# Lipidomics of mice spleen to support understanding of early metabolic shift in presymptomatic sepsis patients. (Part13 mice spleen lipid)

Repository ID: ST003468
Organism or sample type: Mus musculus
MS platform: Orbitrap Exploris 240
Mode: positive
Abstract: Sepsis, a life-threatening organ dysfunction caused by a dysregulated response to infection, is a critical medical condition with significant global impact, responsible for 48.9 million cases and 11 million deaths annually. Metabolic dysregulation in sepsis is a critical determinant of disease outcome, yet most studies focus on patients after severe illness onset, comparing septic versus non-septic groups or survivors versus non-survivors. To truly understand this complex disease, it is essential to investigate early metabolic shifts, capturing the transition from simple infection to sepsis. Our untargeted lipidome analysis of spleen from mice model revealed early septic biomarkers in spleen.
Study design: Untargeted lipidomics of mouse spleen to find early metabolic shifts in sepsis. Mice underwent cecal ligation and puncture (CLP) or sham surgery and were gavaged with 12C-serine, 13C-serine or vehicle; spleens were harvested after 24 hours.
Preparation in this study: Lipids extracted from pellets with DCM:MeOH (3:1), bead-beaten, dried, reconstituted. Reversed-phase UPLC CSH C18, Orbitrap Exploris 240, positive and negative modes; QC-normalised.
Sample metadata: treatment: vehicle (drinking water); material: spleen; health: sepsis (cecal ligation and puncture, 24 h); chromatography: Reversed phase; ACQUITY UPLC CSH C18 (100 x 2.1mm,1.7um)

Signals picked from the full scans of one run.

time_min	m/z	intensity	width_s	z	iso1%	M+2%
14.54	1234.363	6.4e5	3	-	-	-
14.54	1288.190	2.7e5	8	1	102	-
14.55	592.676	8.9e5	4	1	43	-
14.56	962.323	1.1e6	3	1	78	88
14.56	1371.277	4.1e5	4	1	72	-
14.56	1368.278	4.0e5	4	1	115	-
14.57	650.645	2.4e6	4	1	48	11
14.57	1359.311	1.7e6	16	1	60	-
14.57	672.626	1.3e6	4	1	40	-
14.57	1309.304	6.4e5	12	-	-	-
14.57	723.734	4.8e5	3	-	-	-
14.57	1362.309	3.7e5	16	-	-	-
14.57	1389.287	3.1e5	6	-	-	-
14.57	1252.231	3.0e5	7	-	-	-
14.58	844.277	6.0e5	5	-	-	-
14.58	846.276	5.8e5	3	-	-	-
14.58	845.279	5.6e5	4	-	-	-
14.58	624.630	3.6e5	4	-	-	-
14.59	1356.316	1.8e6	16	-	-	-
14.59	1189.196	1.0e6	3	1	99	-
14.59	1229.401	9.8e5	3	-	-	-
14.59	299.062	7.6e5	4	-	-	-
14.59	359.028	6.6e5	3	-	-	-
14.59	1431.379	6.6e5	3	1	58	-
14.59	1215.386	6.5e5	3	-	-	-
14.59	1111.290	4.4e5	3	-	-	-
14.59	285.010	3.2e5	3	-	-	-
14.59	1173.353	2.8e5	3	-	-	-
14.59	682.598	2.8e5	3	-	-	-
14.59	720.874	2.7e5	14	-	-	-
14.60	1217.404	3.3e6	3	1	98	64
14.60	1216.401	2.7e6	3	-	-	-
14.60	1230.409	2.2e6	3	1	98	103
14.60	1190.515	7.5e5	3	-	-	-
14.60	203.086	7.0e5	5	-	-	-
14.60	355.070	6.2e5	3	-	-	-
14.60	1112.289	6.2e5	3	1	92	-
14.60	1174.352	4.7e5	3	1	88	-
14.60	1329.317	4.0e5	14	-	-	-
14.60	452.395	3.4e5	5	-	-	-
14.60	528.411	3.1e5	54	-	-	-
14.62	1130.332	1.1e6	4	1	85	90
14.62	1354.335	4.8e5	5	1	114	-
14.62	1248.339	4.3e5	7	1	96	91
14.63	1204.313	3.5e6	3	-	-	-
14.63	1262.361	2.8e6	5	1	117	105
14.63	1260.377	1.0e6	4	1	114	-
14.63	832.279	8.5e5	4	-	-	-
14.63	833.279	7.8e5	5	1	74	45
14.63	1234.326	4.1e5	4	1	77	90
14.65	1084.345	6.9e5	3	1	108	88
14.65	1381.420	3.7e5	7	1	104	88
14.66	438.379	3.9e5	74	-	-	-
14.66	618.619	3.9e5	5	1	48	-
14.66	777.234	3.3e5	18	-	-	-
14.67	1056.277	2.2e6	4	1	106	88
14.67	636.629	1.5e6	4	1	39	-
14.67	658.612	1.0e6	4	1	43	-
14.67	1192.262	3.5e5	5	-	-	-
14.67	709.718	3.4e5	4	1	72	-
14.67	759.225	3.0e5	3	-	-	-
14.67	424.363	2.9e5	29	-	-	-
14.67	798.593	2.8e5	6	-	-	-
14.68	1484.439	3.4e6	5	1	132	-
14.68	1443.166	2.2e6	3	1	100	82
14.68	1464.330	2.0e6	3	1	117	-
14.68	1443.641	1.7e6	3	-	-	-
14.68	1445.214	1.6e6	3	1	80	38
14.68	1442.167	1.4e6	3	-	-	-
14.68	1445.639	1.4e6	3	-	-	-
14.68	1463.327	1.3e6	3	-	-	-
14.68	1469.427	9.6e5	3	-	-	-
14.68	1483.426	9.4e5	5	-	-	-
14.68	1408.366	8.7e5	3	1	90	77
14.68	1458.414	5.5e5	3	1	74	-
14.68	1427.385	4.8e5	3	-	-	-
14.68	1446.092	4.7e5	3	-	-	-
14.68	1432.367	3.6e5	5	-	-	-
14.68	360.859	3.1e5	3	-	-	-
14.68	1380.421	2.8e5	7	-	-	-
14.68	360.975	2.8e5	3	-	-	-
14.68	1191.270	2.8e5	9	-	-	-
14.68	361.224	2.6e5	3	-	-	-
14.69	1442.641	1.1e6	4	-	-	-
14.69	1428.375	7.8e5	3	1	101	94
14.69	359.028	4.9e5	3	-	-	-
14.69	268.978	4.6e5	3	-	-	-
14.69	1457.417	3.2e5	4	-	-	-
14.69	242.121	2.9e5	25	-	-	-
14.70	1416.277	2.2e6	30	1	110	-
14.70	1412.371	9.3e5	8	1	96	-
14.70	846.695	7.6e5	5	1	60	-
14.70	288.922	7.6e5	57	-	-	-
14.70	368.425	3.2e5	7	-	-	-
14.70	1423.272	3.1e5	26	-	-	-
14.71	1415.375	8.0e5	15	1	66	32
14.72	872.710	6.0e5	7	1	64	-
14.74	1361.309	6.1e5	27	-	-	-
14.75	1357.315	1.6e6	25	1	121	-
14.75	997.311	8.3e5	3	1	83	54
14.75	996.310	7.8e5	3	-	-	-
14.75	1200.410	5.3e5	3	1	109	-
14.75	1173.378	4.6e5	3	1	89	-
14.75	1172.373	3.7e5	3	-	-	-
14.75	224.128	2.9e5	86	-	-	-
14.75	844.278	2.9e5	3	1	67	-
14.76	966.263	1.7e6	4	1	96	92
14.76	1064.426	3.3e5	3	1	96	61
14.76	1187.383	3.1e5	3	-	-	-
14.78	1473.338	1.3e6	18	1	104	89
14.78	1472.339	8.5e5	31	-	-	-
14.78	846.293	8.4e5	3	1	69	67
14.78	625.577	5.4e5	3	1	42	-
14.78	1422.273	5.1e5	36	-	-	-
14.78	1426.447	3.4e5	5	1	59	-
14.78	709.527	3.2e5	3	1	51	-
14.78	705.518	3.0e5	6	1	57	-
14.79	607.566	1.8e6	3	1	44	14
14.79	684.651	1.5e6	3	1	44	-
14.79	670.634	1.2e6	3	1	44	-
14.79	341.305	1.1e6	3	1	19	-
14.79	715.546	7.4e5	4	1	37	-
14.79	1308.384	5.1e5	3	1	116	-
14.79	698.666	4.4e5	3	1	45	-
14.79	1288.103	4.3e5	3	-	-	-
14.80	1488.263	3.5e5	10	1	69	-
14.82	1234.322	3.2e5	5	1	93	-
14.83	1236.323	4.0e5	4	1	84	49
14.84	1368.183	2.6e6	3	1	132	-
14.84	1290.420	2.0e6	3	1	114	-
14.84	1304.427	1.6e6	3	1	107	101
14.84	1424.246	1.5e6	4	1	136	-
14.84	1250.234	9.9e5	4	1	92	66
14.84	1263.587	8.1e5	3	1	101	74
14.84	1249.234	7.8e5	4	-	-	-
14.84	1159.183	7.6e5	3	1	115	-
14.84	1295.285	7.2e5	6	1	81	69
14.84	1303.419	7.1e5	3	-	-	-
14.84	634.650	6.2e5	4	1	41	-
14.84	1289.403	5.4e5	3	-	-	-
14.84	1284.324	4.6e5	5	1	102	84
14.84	707.739	3.9e5	4	1	67	-
14.84	1178.209	3.7e5	5	1	49	-
14.84	688.639	3.3e5	4	-	-	-
14.84	1486.259	2.8e5	9	-	-	-
14.84	802.389	2.7e5	3	-	-	-
14.86	202.078	2.8e6	4	-	-	-
14.86	1327.320	1.5e6	6	-	-	-
14.86	1263.543	6.1e5	3	1	93	60
14.86	1264.195	5.6e5	3	-	-	-
14.86	1309.306	5.2e5	5	1	90	-
14.86	1186.305	3.9e5	4	1	100	-
14.86	996.309	3.7e5	4	-	-	-
14.86	1429.350	2.9e5	5	1	136	90
14.87	997.310	4.0e5	4	-	-	-
14.87	359.028	3.7e5	5	-	-	-
14.88	1487.264	3.2e5	10	-	-	-
14.88	1329.319	3.0e5	7	-	-	-
14.88	689.570	3.0e5	5	-	-	-
14.89	1279.333	2.1e6	4	1	110	86
14.89	1278.332	1.6e6	4	-	-	-
14.89	1335.397	9.0e5	3	-	-	-
14.89	1036.341	8.7e5	3	1	98	84
14.89	1334.396	6.6e5	3	-	-	-
14.89	684.614	5.4e5	10	1	47	-
14.89	1204.348	5.0e5	4	1	103	-
14.89	1483.381	3.2e5	3	-	-	-
14.90	1414.373	9.9e5	15	-	-	-
14.91	672.627	2.9e6	4	1	46	12
14.91	632.634	1.2e6	4	1	41	-
14.91	723.734	1.1e6	4	1	52	11
14.91	1417.374	2.9e5	14	-	-	-
14.92	1159.362	4.7e5	3	1	85	58
14.92	918.299	3.9e5	3	1	82	89
14.92	1158.363	3.8e5	3	-	-	-
14.92	688.602	3.8e5	4	1	42	-
14.93	964.338	2.5e6	3	1	93	90
14.94	800.716	6.0e5	11	1	51	-
14.94	786.701	4.7e5	8	1	55	-
14.94	753.546	3.4e5	11	1	72	-
14.94	1337.250	3.3e5	5	-	-	-
14.94	828.650	3.3e5	3	-	-	-
14.95	758.670	2.5e6	9	1	50	15
14.95	744.654	2.2e6	7	1	51	18
14.95	1364.278	2.2e6	5	1	126	-
14.95	732.617	1.2e6	5	1	44	16
14.95	738.550	1.1e6	25	1	43	19
14.95	788.677	4.9e5	8	1	68	-
14.97	906.299	3.3e5	3	1	78	66
14.97	1202.390	2.8e5	4	1	106	-
14.98	1146.326	1.6e6	5	1	101	101
14.98	1340.299	7.8e5	7	-	-	-
14.99	1398.266	2.2e6	17	1	132	-
14.99	833.584	1.4e6	4	1	61	-
14.99	818.614	1.0e6	4	-	-	-
14.99	840.687	8.9e5	3	1	66	-
14.99	1404.261	7.1e5	17	-	-	-
14.99	816.602	3.9e5	4	-	-	-
14.99	1338.303	3.4e5	6	-	-	-
14.99	1247.396	3.2e5	3	1	90	-
